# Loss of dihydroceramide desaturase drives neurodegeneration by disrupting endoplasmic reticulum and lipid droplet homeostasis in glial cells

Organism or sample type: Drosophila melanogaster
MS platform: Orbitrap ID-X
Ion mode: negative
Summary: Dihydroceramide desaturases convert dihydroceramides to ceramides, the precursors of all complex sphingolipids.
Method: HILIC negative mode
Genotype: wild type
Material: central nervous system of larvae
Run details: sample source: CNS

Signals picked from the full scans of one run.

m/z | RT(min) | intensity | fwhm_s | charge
108.045 | 11.41 | 2.0e3 | 54 | -
143.071 | 11.41 | 2.0e3 | 38 | -
161.046 | 11.41 | 1.8e3 | 44 | -
99.045 | 11.41 | 1.7e3 | 25 | -
372.903 | 11.44 | 1.6e4 | 52 | -
142.051 | 11.44 | 7.0e3 | 27 | -
191.020 | 11.44 | 5.2e3 | 27 | -
138.031 | 11.44 | 4.8e3 | 27 | -
176.961 | 11.44 | 4.2e3 | 19 | -
194.869 | 11.44 | 2.7e3 | 37 | -
127.015 | 11.44 | 2.6e3 | 27 | -
170.036 | 11.44 | 2.4e3 | 50 | -
96.959 | 11.44 | 2.2e3 | 41 | -
212.913 | 11.44 | 2.1e3 | 25 | -
171.031 | 11.44 | 2.1e3 | 121 | -
147.030 | 11.44 | 2.1e3 | 29 | -
182.036 | 11.44 | 1.9e3 | 15 | -
101.036 | 11.44 | 1.9e3 | 58 | -
216.925 | 11.47 | 9.8e3 | 114 | -
255.229 | 11.47 | 9.0e3 | 21 | -
114.936 | 11.47 | 6.8e3 | 37 | -
96.009 | 11.47 | 4.4e3 | 27 | -
100.040 | 11.47 | 3.8e3 | 35 | -
132.057 | 11.47 | 3.4e3 | 29 | -
120.057 | 11.47 | 3.2e3 | 33 | -
144.057 | 11.47 | 3.2e3 | 17 | -
158.950 | 11.47 | 3.2e3 | 15 | -
136.040 | 11.47 | 3.1e3 | 14 | -
122.036 | 11.47 | 2.9e3 | 27 | -
160.025 | 11.47 | 2.8e3 | 19 | -
94.030 | 11.47 | 2.7e3 | 13 | -
212.835 | 11.47 | 2.6e3 | 48 | -
200.953 | 11.47 | 2.4e3 | 60 | -
162.067 | 11.47 | 2.4e3 | 12 | -
165.030 | 11.47 | 2.2e3 | 10 | -
196.867 | 11.47 | 2.0e3 | 13 | -
135.056 | 11.47 | 1.7e3 | 13 | -
68.014 | 11.51 | 1.4e4 | 275 | -
106.041 | 11.51 | 3.8e3 | 8 | -
85.029 | 11.51 | 3.5e3 | 33 | -
125.035 | 11.51 | 3.5e3 | 15 | -
394.873 | 11.51 | 3.3e3 | 52 | -
123.056 | 11.51 | 3.2e3 | 56 | -
105.046 | 11.51 | 3.0e3 | 19 | -
116.934 | 11.51 | 3.0e3 | 25 | -
129.019 | 11.51 | 2.8e3 | 14 | -
170.997 | 11.51 | 2.3e3 | 23 | -
146.036 | 11.51 | 2.2e3 | 15 | -
125.900 | 11.54 | 5.5e3 | 10 | -
102.020 | 11.54 | 4.9e3 | 65 | -
127.051 | 11.54 | 3.5e3 | 19 | -
143.108 | 11.54 | 2.0e3 | 72 | -
81.046 | 11.54 | 1.9e3 | 10 | -
135.045 | 11.57 | 9.7e3 | 36 | -
83.024 | 11.57 | 6.2e3 | 50 | -
110.025 | 11.57 | 3.3e3 | 10 | -
112.040 | 11.57 | 3.1e3 | 19 | -
158.082 | 11.57 | 2.0e3 | 42 | -
113.036 | 11.60 | 1.7e4 | 12 | 1
255.229 | 11.60 | 7.7e3 | 10 | -
234.936 | 11.60 | 7.2e3 | 72 | -
102.056 | 11.60 | 5.2e3 | 43 | -
76.970 | 11.60 | 3.6e3 | 25 | -
111.056 | 11.60 | 3.5e3 | 44 | -
94.993 | 11.60 | 3.2e3 | 17 | -
160.025 | 11.60 | 2.6e3 | 15 | -
144.057 | 11.60 | 2.6e3 | 12 | -
94.030 | 11.60 | 2.5e3 | 12 | -
165.030 | 11.60 | 2.2e3 | 12 | -
146.036 | 11.60 | 2.2e3 | 13 | -
157.052 | 11.63 | 1.1e4 | 19 | -
114.056 | 11.63 | 5.6e3 | 48 | -
109.041 | 11.63 | 5.2e3 | 32 | -
148.051 | 11.63 | 2.9e3 | 12 | -
154.026 | 11.63 | 2.5e3 | 25 | -
156.056 | 11.63 | 1.9e3 | 12 | -
125.024 | 11.63 | 1.8e3 | 21 | -
144.067 | 11.63 | 1.7e3 | 27 | -
125.900 | 11.67 | 5.1e3 | 8 | -
106.041 | 11.67 | 4.7e3 | 35 | -
118.041 | 11.67 | 4.3e3 | 48 | -
130.051 | 11.67 | 3.7e3 | 15 | -
154.942 | 11.67 | 2.6e3 | 10 | -
110.036 | 11.67 | 1.8e3 | 25 | -
173.495 | 11.70 | 3.9e3 | 15 | -
141.030 | 11.70 | 3.6e3 | 10 | -
162.982 | 11.70 | 3.1e3 | 41 | -
86.025 | 11.70 | 2.8e3 | 21 | -
155.046 | 11.70 | 2.6e3 | 21 | -
116.959 | 11.70 | 2.1e3 | 19 | -
127.897 | 11.70 | 2.0e3 | 21 | -
548.869 | 11.73 | 6.5e3 | 15 | -
570.849 | 11.73 | 5.6e3 | 48 | -
157.123 | 11.73 | 4.6e3 | 28 | -
283.259 | 11.73 | 3.3e3 | 15 | -
147.030 | 11.73 | 2.6e3 | 12 | -
115.051 | 11.73 | 2.4e3 | 36 | -
416.855 | 11.73 | 1.7e3 | 35 | -
166.054 | 11.76 | 1.3e4 | 27 | -
111.020 | 11.76 | 5.7e3 | 21 | -
137.036 | 11.76 | 3.9e3 | 27 | -
120.057 | 11.76 | 3.9e3 | 21 | -
112.004 | 11.76 | 3.8e3 | 17 | -
158.950 | 11.76 | 2.3e3 | 15 | -
394.885 | 11.79 | 9.0e3 | 40 | -
166.957 | 11.79 | 6.3e3 | 12 | -
592.831 | 11.79 | 3.7e3 | 10 | -
164.072 | 11.79 | 3.6e3 | 30 | -
108.020 | 11.79 | 3.5e3 | 17 | -
129.019 | 11.79 | 3.0e3 | 33 | -
614.812 | 11.79 | 1.8e3 | 10 | -
165.030 | 11.79 | 1.7e3 | 13 | -
91.030 | 11.83 | 2.2e4 | 17 | -
113.036 | 11.83 | 1.9e4 | 13 | -
134.047 | 11.83 | 1.2e4 | 43 | -
157.052 | 11.83 | 1.1e4 | 29 | -
416.867 | 11.83 | 7.2e3 | 12 | -
114.936 | 11.83 | 6.2e3 | 39 | -
116.025 | 11.83 | 5.2e3 | 42 | 1
75.009 | 11.83 | 4.9e3 | 77 | -
125.036 | 11.83 | 4.1e3 | 21 | -
460.831 | 11.83 | 4.1e3 | 12 | -
438.849 | 11.83 | 3.8e3 | 12 | -
100.040 | 11.83 | 3.5e3 | 24 | -
157.087 | 11.83 | 2.8e3 | 56 | -
93.035 | 11.83 | 2.7e3 | 33 | -
154.942 | 11.83 | 2.7e3 | 12 | -
283.259 | 11.83 | 2.4e3 | 8 | -
94.030 | 11.83 | 2.3e3 | 10 | -
438.837 | 11.83 | 1.9e3 | 10 | -
124.051 | 11.83 | 1.8e3 | 30 | -
135.020 | 11.83 | 1.8e3 | 35 | -
136.077 | 11.83 | 1.8e3 | 42 | -
146.025 | 11.83 | 1.8e3 | 13 | -
100.984 | 11.86 | 1.6e4 | 8 | -
107.025 | 11.86 | 5.2e3 | 40 | -
136.051 | 11.86 | 4.6e3 | 22 | -
94.993 | 11.86 | 4.2e3 | 15 | -
96.977 | 11.86 | 4.1e3 | 326 | -
129.056 | 11.86 | 3.6e3 | 17 | -
148.051 | 11.86 | 3.2e3 | 17 | -
162.031 | 11.86 | 3.1e3 | 19 | -
127.051 | 11.86 | 3.0e3 | 31 | -
107.050 | 11.86 | 2.6e3 | 29 | -
105.046 | 11.86 | 2.4e3 | 23 | -
160.949 | 11.86 | 2.3e3 | 19 | -
134.036 | 11.86 | 2.0e3 | 37 | -
171.139 | 11.86 | 1.9e3 | 60 | -
129.039 | 11.86 | 1.9e3 | 19 | -
159.067 | 11.86 | 1.8e3 | 42 | -
103.015 | 11.89 | 3.2e3 | 26 | -
125.900 | 11.92 | 6.6e3 | 13 | -
84.990 | 11.92 | 4.3e3 | 8 | -
196.936 | 11.95 | 1.5e4 | 22 | -
218.921 | 11.95 | 1.3e4 | 24 | -
171.960 | 11.95 | 8.7e3 | 9 | -
140.977 | 11.95 | 5.7e3 | 13 | -
446.846 | 11.95 | 3.2e3 | 13 | -
140.965 | 11.95 | 2.7e3 | 26 | -
182.931 | 11.95 | 2.5e3 | 8 | -
124.971 | 11.95 | 2.4e3 | 7 | -
585.798 | 11.95 | 2.3e3 | 7 | -
188.936 | 11.99 | 1.7e4 | 18 | -
101.989 | 11.99 | 6.1e3 | 9 | -
112.052 | 11.99 | 5.7e3 | 18 | -
188.933 | 11.99 | 5.0e3 | 18 | -
116.025 | 11.99 | 3.7e3 | 7 | -
74.991 | 11.99 | 3.1e3 | 47 | -
115.040 | 11.99 | 3.0e3 | 16 | -
685.778 | 11.99 | 2.9e3 | 11 | -
125.980 | 11.99 | 2.4e3 | 11 | -
654.782 | 11.99 | 2.2e3 | 13 | -
452.832 | 11.99 | 2.2e3 | 11 | -
187.954 | 11.99 | 2.0e3 | 7 | -
638.779 | 11.99 | 2.0e3 | 11 | -
187.955 | 12.02 | 2.0e4 | 11 | -
190.955 | 12.02 | 1.6e4 | 7 | -
162.956 | 12.02 | 1.4e4 | 7 | -
144.972 | 12.02 | 1.2e4 | 11 | -
163.994 | 12.02 | 1.0e4 | 11 | -
164.978 | 12.02 | 1.0e4 | 12 | -
359.892 | 12.02 | 9.2e3 | 14 | -
536.816 | 12.02 | 5.8e3 | 16 | -
164.964 | 12.02 | 5.2e3 | 11 | -
107.934 | 12.02 | 5.0e3 | 19 | -
652.792 | 12.02 | 5.0e3 | 9 | -
147.961 | 12.02 | 4.3e3 | 18 | -
230.948 | 12.02 | 4.0e3 | 14 | -
98.967 | 12.02 | 3.1e3 | 35 | -
81.046 | 12.02 | 2.3e3 | 28 | -
590.817 | 12.02 | 2.0e3 | 11 | -
67.030 | 12.02 | 1.9e3 | 9 | -
131.036 | 12.02 | 1.8e3 | 9 | -
277.925 | 12.04 | 1.6e4 | 14 | -
293.920 | 12.04 | 1.6e4 | 14 | -
484.853 | 12.04 | 1.4e4 | 9 | -
253.927 | 12.04 | 1.2e4 | 14 | -
227.948 | 12.04 | 1.2e4 | 14 | -
204.971 | 12.04 | 8.3e3 | 14 | -
96.987 | 12.04 | 8.1e3 | 14 | -
399.885 | 12.04 | 8.1e3 | 12 | -
368.383 | 12.04 | 7.7e3 | 12 | -
348.388 | 12.04 | 7.5e3 | 9 | 2
426.850 | 12.04 | 6.7e3 | 14 | -
173.496 | 12.04 | 6.2e3 | 14 | -
310.935 | 12.04 | 5.6e3 | 11 | -
76.970 | 12.04 | 5.5e3 | 16 | -
559.816 | 12.04 | 5.5e3 | 12 | -
320.886 | 12.04 | 5.4e3 | 14 | -
579.813 | 12.04 | 4.5e3 | 14 | -
168.973 | 12.04 | 4.4e3 | 12 | -
479.834 | 12.04 | 4.4e3 | 13 | -
99.006 | 12.04 | 4.1e3 | 12 | -
295.406 | 12.04 | 4.1e3 | 12 | -
930.694 | 12.04 | 4.1e3 | 11 | -
738.759 | 12.04 | 3.1e3 | 12 | -
180.926 | 12.04 | 2.9e3 | 14 | -
83.724 | 12.04 | 2.2e3 | 9 | -
118.952 | 12.04 | 2.2e3 | 14 | -
262.907 | 12.04 | 2.0e3 | 14 | -
135.056 | 12.04 | 2.0e3 | 51 | -
188.930 | 12.04 | 1.9e3 | 12 | -
140.978 | 12.07 | 2.2e4 | 12 | -
824.728 | 12.07 | 1.8e4 | 11 | -
334.887 | 12.07 | 1.7e4 | 11 | -
84.991 | 12.07 | 1.6e4 | 16 | -
182.930 | 12.07 | 1.2e4 | 16 | -
100.983 | 12.07 | 1.1e4 | 12 | -
296.919 | 12.07 | 1.1e4 | 12 | -
718.764 | 12.07 | 1.0e4 | 11 | -
430.850 | 12.07 | 9.0e3 | 20 | -
393.865 | 12.07 | 7.7e3 | 14 | -
91.040 | 12.07 | 6.7e3 | 216 | -
453.852 | 12.07 | 6.5e3 | 11 | -
98.022 | 12.07 | 6.3e3 | 16 | -
334.883 | 12.07 | 5.6e3 | 11 | -
128.980 | 12.07 | 5.2e3 | 12 | -
294.893 | 12.07 | 5.1e3 | 12 | -
654.790 | 12.07 | 4.5e3 | 12 | -
81.991 | 12.07 | 4.5e3 | 12 | -
356.904 | 12.07 | 4.4e3 | 11 | -
250.940 | 12.07 | 4.2e3 | 11 | -
652.783 | 12.07 | 3.7e3 | 11 | -
521.825 | 12.07 | 3.4e3 | 12 | -
242.945 | 12.07 | 2.2e3 | 11 | -
74.962 | 12.07 | 2.1e3 | 11 | -
124.001 | 12.07 | 2.0e3 | 12 | -
165.067 | 12.07 | 2.0e3 | 149 | -
127.897 | 12.07 | 1.8e3 | 18 | -
71.014 | 12.07 | 1.8e3 | 45 | -
256.927 | 12.10 | 1.6e4 | 14 | -
236.931 | 12.10 | 1.4e4 | 20 | -
178.934 | 12.10 | 1.4e4 | 9 | -
173.494 | 12.10 | 1.3e4 | 12 | -
294.896 | 12.10 | 1.2e4 | 12 | -
237.932 | 12.10 | 1.2e4 | 12 | -
184.966 | 12.10 | 1.2e4 | 20 | -
364.877 | 12.10 | 1.1e4 | 16 | -
314.900 | 12.10 | 1.1e4 | 12 | -
484.850 | 12.10 | 1.1e4 | 16 | -
324.885 | 12.10 | 1.1e4 | 18 | -
298.906 | 12.10 | 1.0e4 | 20 | -
373.867 | 12.10 | 7.3e3 | 20 | -
362.891 | 12.10 | 7.0e3 | 12 | -
203.987 | 12.10 | 6.6e3 | 11 | -
125.981 | 12.10 | 6.2e3 | 12 | -
343.896 | 12.10 | 6.2e3 | 12 | -
340.881 | 12.10 | 6.0e3 | 18 | -
269.959 | 12.10 | 5.8e3 | 14 | -
401.369 | 12.10 | 5.2e3 | 12 | -
270.943 | 12.10 | 5.1e3 | 14 | -
166.951 | 12.10 | 5.0e3 | 14 | -
211.953 | 12.10 | 5.0e3 | 11 | -
150.961 | 12.10 | 5.0e3 | 18 | -
402.884 | 12.10 | 4.7e3 | 12 | -
536.813 | 12.10 | 4.3e3 | 22 | -
470.841 | 12.10 | 3.9e3 | 22 | -
144.057 | 12.10 | 3.8e3 | 97 | -
116.025 | 12.10 | 3.7e3 | 20 | -
309.951 | 12.10 | 3.7e3 | 9 | -
246.930 | 12.10 | 3.4e3 | 11 | -
302.903 | 12.10 | 2.9e3 | 11 | -
632.794 | 12.10 | 2.8e3 | 9 | -
222.915 | 12.10 | 2.4e3 | 18 | -
440.848 | 12.10 | 2.3e3 | 9 | -
180.960 | 12.10 | 2.2e3 | 12 | -
134.061 | 12.10 | 2.1e3 | 112 | -
120.045 | 12.10 | 2.1e3 | 9 | -
355.873 | 12.13 | 1.1e4 | 11 | -
522.808 | 12.13 | 1.1e4 | 11 | -
628.772 | 12.13 | 8.7e3 | 9 | -
375.869 | 12.13 | 7.8e3 | 9 | -
280.921 | 12.13 | 6.2e3 | 12 | -
288.896 | 12.13 | 6.0e3 | 11 | -
562.800 | 12.13 | 5.9e3 | 9 | -
107.934 | 12.13 | 5.1e3 | 7 | -
125.900 | 12.13 | 5.0e3 | 12 | -
118.051 | 12.13 | 4.9e3 | 9 | -
373.868 | 12.13 | 4.9e3 | 11 | -
500.826 | 12.13 | 4.7e3 | 9 | -
111.020 | 12.13 | 4.6e3 | 13 | -
80.965 | 12.13 | 4.5e3 | 11 | -
470.844 | 12.13 | 4.2e3 | 22 | -
74.991 | 12.13 | 4.1e3 | 9 | -
130.051 | 12.13 | 4.0e3 | 39 | -
840.702 | 12.13 | 3.8e3 | 7 | -
75.009 | 12.13 | 3.8e3 | 12 | -
206.950 | 12.13 | 3.6e3 | 12 | -
72.969 | 12.13 | 3.5e3 | 7 | -
120.057 | 12.13 | 3.4e3 | 22 | -
116.934 | 12.13 | 3.4e3 | 18 | -
352.868 | 12.13 | 3.3e3 | 7 | -
131.968 | 12.13 | 3.3e3 | 14 | -
642.779 | 12.13 | 2.9e3 | 18 | -
272.901 | 12.13 | 2.7e3 | 7 | -
258.909 | 12.13 | 2.3e3 | 24 | -
157.087 | 12.13 | 2.3e3 | 26 | -
558.798 | 12.13 | 2.3e3 | 16 | -
269.901 | 12.13 | 2.0e3 | 11 | -
150.989 | 12.13 | 2.0e3 | 20 | -
100.978 | 12.13 | 1.8e3 | 12 | -
456.836 | 12.16 | 1.2e4 | 9 | -
408.856 | 12.16 | 8.4e3 | 11 | -
204.910 | 12.16 | 8.3e3 | 7 | -
284.899 | 12.16 | 8.1e3 | 11 | -
244.901 | 12.16 | 7.9e3 | 7 | -
184.929 | 12.16 | 5.3e3 | 7 | -
95.980 | 12.16 | 4.5e3 | 9 | -
620.786 | 12.16 | 3.0e3 | 14 | -
180.958 | 12.16 | 2.8e3 | 20 | -
309.894 | 12.16 | 2.3e3 | 14 | -
260.880 | 12.19 | 9.6e3 | 13 | -
118.957 | 12.19 | 5.7e3 | 9 | -
432.817 | 12.19 | 5.7e3 | 11 | -
206.911 | 12.19 | 4.6e3 | 13 | -
312.876 | 12.19 | 3.8e3 | 7 | -
118.041 | 12.19 | 3.5e3 | 20 | -
538.782 | 12.19 | 2.8e3 | 13 | -
446.823 | 12.19 | 2.6e3 | 9 | -
327.309 | 12.19 | 2.5e3 | 13 | -
115.051 | 12.19 | 2.4e3 | 14 | -
122.036 | 12.19 | 2.2e3 | 15 | -
472.808 | 12.19 | 2.1e3 | 9 | -
160.947 | 12.22 | 1.2e4 | 24 | 1
326.852 | 12.22 | 5.7e3 | 17 | -
274.887 | 12.22 | 5.2e3 | 25 | -
95.986 | 12.22 | 3.6e3 | 13 | -
366.844 | 12.22 | 3.3e3 | 17 | -
234.895 | 12.22 | 2.4e3 | 19 | -
363.859 | 12.22 | 2.1e3 | 13 | -
116.958 | 12.25 | 2.0e4 | 13 | -
72.970 | 12.25 | 1.2e4 | 11 | -
220.887 | 12.25 | 8.9e3 | 11 | -
109.041 | 12.25 | 4.9e3 | 13 | -
138.940 | 12.25 | 4.2e3 | 16 | -
116.928 | 12.25 | 3.5e3 | 11 | -
198.905 | 12.25 | 2.8e3 | 7 | -
118.957 | 12.28 | 5.9e3 | 11 | -
93.019 | 12.28 | 5.5e3 | 17 | -
94.993 | 12.28 | 4.2e3 | 9 | -
102.020 | 12.28 | 4.0e3 | 11 | -
76.970 | 12.28 | 3.7e3 | 21 | -
125.035 | 12.28 | 3.3e3 | 9 | -
162.031 | 12.28 | 3.2e3 | 18 | -
127.897 | 12.28 | 2.4e3 | 35 | -
81.046 | 12.28 | 2.2e3 | 8 | -
139.051 | 12.28 | 2.0e3 | 8 | -
158.047 | 12.28 | 1.9e3 | 56 | -
212.913 | 12.32 | 1.3e4 | 15 | -
114.056 | 12.32 | 4.7e3 | 10 | -
107.025 | 12.32 | 4.6e3 | 25 | -
94.013 | 12.32 | 3.9e3 | 30 | -
124.040 | 12.32 | 3.7e3 | 13 | -
112.004 | 12.32 | 2.6e3 | 10 | -
137.035 | 12.35 | 3.8e3 | 22 | -
75.009 | 12.35 | 3.0e3 | 15 | -
94.030 | 12.35 | 2.8e3 | 26 | -
129.019 | 12.35 | 2.4e3 | 12 | -
141.030 | 12.35 | 2.1e3 | 13 | -
98.025 | 12.38 | 2.0e4 | 19 | -
114.936 | 12.38 | 7.1e3 | 19 | -
136.051 | 12.38 | 5.3e3 | 57 | -
157.123 | 12.38 | 4.2e3 | 17 | -
102.056 | 12.38 | 3.9e3 | 26 | -
129.056 | 12.38 | 3.6e3 | 42 | -
111.056 | 12.38 | 3.4e3 | 21 | -
107.050 | 12.38 | 2.7e3 | 15 | -
112.040 | 12.38 | 2.7e3 | 39 | -
87.045 | 12.38 | 2.6e3 | 15 | -
132.056 | 12.38 | 2.5e3 | 27 | -
340.859 | 12.38 | 2.4e3 | 22 | -
146.036 | 12.38 | 2.3e3 | 36 | -
380.851 | 12.38 | 2.1e3 | 23 | -
158.082 | 12.38 | 1.8e3 | 34 | -
157.052 | 12.41 | 1.2e4 | 27 | -
125.900 | 12.41 | 6.0e3 | 12 | -
94.980 | 12.41 | 5.2e3 | 13 | -
136.040 | 12.41 | 3.4e3 | 15 | -
100.040 | 12.41 | 3.4e3 | 13 | -
108.020 | 12.41 | 3.1e3 | 19 | -
